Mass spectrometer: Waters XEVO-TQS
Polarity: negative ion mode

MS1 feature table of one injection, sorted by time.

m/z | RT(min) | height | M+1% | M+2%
322.582 | 6.22 | 4.7e6 | - | -
212.895 | 6.22 | 4.2e6 | - | -
213.023 | 6.22 | 3.5e6 | - | -
248.049 | 6.22 | 3.4e6 | - | -
223.397 | 6.22 | 3.3e6 | - | -
223.781 | 6.22 | 2.9e6 | - | -
212.959 | 6.22 | 2.8e6 | - | -
246.833 | 6.22 | 2.3e6 | - | -
246.577 | 6.22 | 2.0e6 | - | -
323.094 | 6.25 | 9.4e6 | - | -
236.780 | 6.25 | 8.9e6 | - | -
235.179 | 6.25 | 6.8e6 | - | -
236.331 | 6.25 | 6.5e6 | - | -
236.267 | 6.25 | 5.0e6 | - | -
223.909 | 6.25 | 4.9e6 | - | -
323.606 | 6.25 | 4.5e6 | - | -
181.197 | 6.25 | 3.6e6 | - | -
255.285 | 6.25 | 3.5e6 | - | -
221.796 | 6.25 | 2.9e6 | - | -
276.800 | 6.29 | 5.6e6 | - | -
276.544 | 6.29 | 4.6e6 | - | -
235.243 | 6.29 | 4.0e6 | - | -
277.056 | 6.29 | 3.9e6 | - | -
226.854 | 6.29 | 3.8e6 | - | -
224.421 | 6.29 | 3.4e6 | - | -
147.258 | 6.32 | 9.5e6 | - | -
314.322 | 6.32 | 9.2e6 | - | -
276.608 | 6.32 | 5.9e6 | - | -
146.425 | 6.32 | 5.7e6 | - | -
182.734 | 6.32 | 5.7e6 | - | -
182.862 | 6.32 | 5.6e6 | - | -
276.864 | 6.32 | 5.5e6 | - | -
276.928 | 6.32 | 5.3e6 | - | -
276.736 | 6.32 | 4.8e6 | - | -
161.794 | 6.32 | 4.7e6 | - | -
277.120 | 6.32 | 4.0e6 | - | -
570.999 | 6.36 | 1.0e7 | - | -
571.063 | 6.36 | 1.0e7 | - | -
305.358 | 6.36 | 1.0e7 | - | -
305.294 | 6.36 | 9.8e6 | - | -
146.489 | 6.36 | 9.6e6 | - | -
441.864 | 6.36 | 9.4e6 | - | -
313.874 | 6.36 | 9.3e6 | - | -
441.800 | 6.36 | 9.1e6 | - | -
159.809 | 6.36 | 8.8e6 | - | -
276.992 | 6.36 | 7.6e6 | - | -
571.319 | 6.36 | 7.3e6 | - | -
160.193 | 6.36 | 6.9e6 | - | -
182.798 | 6.36 | 6.4e6 | - | -
147.322 | 6.36 | 6.2e6 | - | -
169.287 | 6.36 | 6.1e6 | - | -
434.821 | 6.36 | 6.0e6 | - | -
182.926 | 6.36 | 5.4e6 | - | -
434.693 | 6.36 | 5.1e6 | - | -
305.422 | 6.36 | 5.0e6 | - | -
276.672 | 6.36 | 5.0e6 | - | -
179.276 | 6.36 | 4.8e6 | - | -
162.178 | 6.36 | 4.6e6 | - | -
161.666 | 6.36 | 4.5e6 | - | -
276.480 | 6.36 | 3.4e6 | - | -
276.416 | 6.36 | 3.4e6 | - | -
278.849 | 6.36 | 3.3e6 | - | -
176.843 | 6.36 | 3.1e6 | - | -
304.333 | 6.39 | 7.3e6 | - | -
174.345 | 6.39 | 7.0e6 | - | -
161.858 | 6.39 | 4.9e6 | - | -
161.538 | 6.39 | 4.7e6 | - | -
98.844 | 6.39 | 4.3e6 | - | -
161.922 | 6.39 | 4.2e6 | - | -
162.114 | 6.39 | 3.8e6 | - | -
175.946 | 6.39 | 3.5e6 | - | -
278.465 | 6.39 | 3.1e6 | - | -
161.602 | 6.42 | 3.9e6 | - | -
336.988 | 6.46 | 5.4e6 | - | -
336.924 | 6.46 | 4.7e6 | - | -
236.651 | 6.49 | 1.0e7 | - | -
231.145 | 6.49 | 9.2e6 | - | -
234.218 | 6.49 | 8.6e6 | - | -
236.716 | 6.49 | 8.5e6 | - | -
236.587 | 6.49 | 8.0e6 | - | -
235.179 | 6.49 | 7.9e6 | - | -
233.258 | 6.49 | 6.7e6 | - | -
236.395 | 6.49 | 6.6e6 | - | -
337.180 | 6.49 | 5.4e6 | - | -
137.204 | 6.49 | 4.6e6 | - | -
278.977 | 6.49 | 4.5e6 | - | -
133.297 | 6.49 | 4.5e6 | - | -
236.523 | 6.53 | 9.1e6 | - | -
237.036 | 6.53 | 8.0e6 | - | -
337.052 | 6.53 | 6.9e6 | - | -
337.116 | 6.53 | 6.3e6 | - | -
337.244 | 6.53 | 5.6e6 | - | -
231.209 | 6.53 | 4.7e6 | - | -
278.593 | 6.53 | 3.7e6 | - | -
455.757 | 6.56 | 9.5e6 | - | -
455.629 | 6.56 | 9.2e6 | - | -
455.693 | 6.56 | 8.6e6 | - | -
455.949 | 6.56 | 8.1e6 | - | -
456.141 | 6.56 | 7.9e6 | - | -
455.885 | 6.56 | 7.1e6 | - | -
